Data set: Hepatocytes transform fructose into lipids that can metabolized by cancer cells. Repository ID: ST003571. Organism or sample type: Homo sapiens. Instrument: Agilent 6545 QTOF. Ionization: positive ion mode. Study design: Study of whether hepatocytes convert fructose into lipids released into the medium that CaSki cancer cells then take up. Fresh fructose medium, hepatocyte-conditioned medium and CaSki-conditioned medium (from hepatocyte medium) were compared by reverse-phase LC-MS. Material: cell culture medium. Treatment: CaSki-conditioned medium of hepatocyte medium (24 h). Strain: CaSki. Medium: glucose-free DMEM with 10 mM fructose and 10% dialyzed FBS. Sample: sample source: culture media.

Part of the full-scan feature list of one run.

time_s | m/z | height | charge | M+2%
38 | 566.8 | 3.2e2 | - | -
43 | 1452.7 | 4.1e2 | - | -
43 | 760.5 | 3.8e2 | - | -
45 | 764.8 | 2.8e2 | - | -
45 | 786.8 | 2.7e2 | - | -
46 | 804.5 | 3.6e2 | - | -
49 | 892.5 | 2.4e2 | - | -
53 | 412.9 | 3.4e2 | - | -
53 | 848.5 | 3.2e2 | - | -
54 | 280.3 | 2.8e2 | - | -
55 | 804.5 | 3.5e2 | - | -
55 | 566.8 | 2.9e2 | - | -
56 | 1452.7 | 3.1e2 | - | -
57 | 760.5 | 3.0e2 | - | -
57 | 528.4 | 2.8e2 | - | -
61 | 1452.7 | 2.6e2 | - | -
61 | 760.5 | 2.9e2 | - | -
61 | 487.4 | 2.7e2 | - | -
63 | 529.4 | 3.8e2 | - | -
65 | 412.9 | 3.0e2 | - | -
66 | 1496.6 | 3.2e2 | - | -
66 | 1254.7 | 2.8e2 | - | -
67 | 214.9 | 2.9e2 | - | -
67 | 1342.7 | 2.8e2 | - | -
67 | 566.8 | 3.1e2 | - | -
68 | 572.4 | 2.4e2 | - | -
69 | 440.9 | 3.8e2 | - | -
69 | 1518.6 | 2.7e2 | - | -
70 | 242.9 | 4.1e2 | - | -
70 | 390.9 | 3.6e2 | - | -
70 | 760.5 | 3.1e2 | - | -
75 | 848.5 | 2.7e2 | - | -
76 | 1153.4 | 4.0e2 | - | -
76 | 768.5 | 4.5e2 | - | -
77 | 1347.2 | 3.6e2 | - | -
77 | 716.4 | 3.0e2 | - | -
78 | 1100.3 | 5.0e2 | - | -
78 | 1154.4 | 2.7e2 | - | -
78 | 225.2 | 4.9e2 | - | -
79 | 150.1 | 4.3e2 | - | -
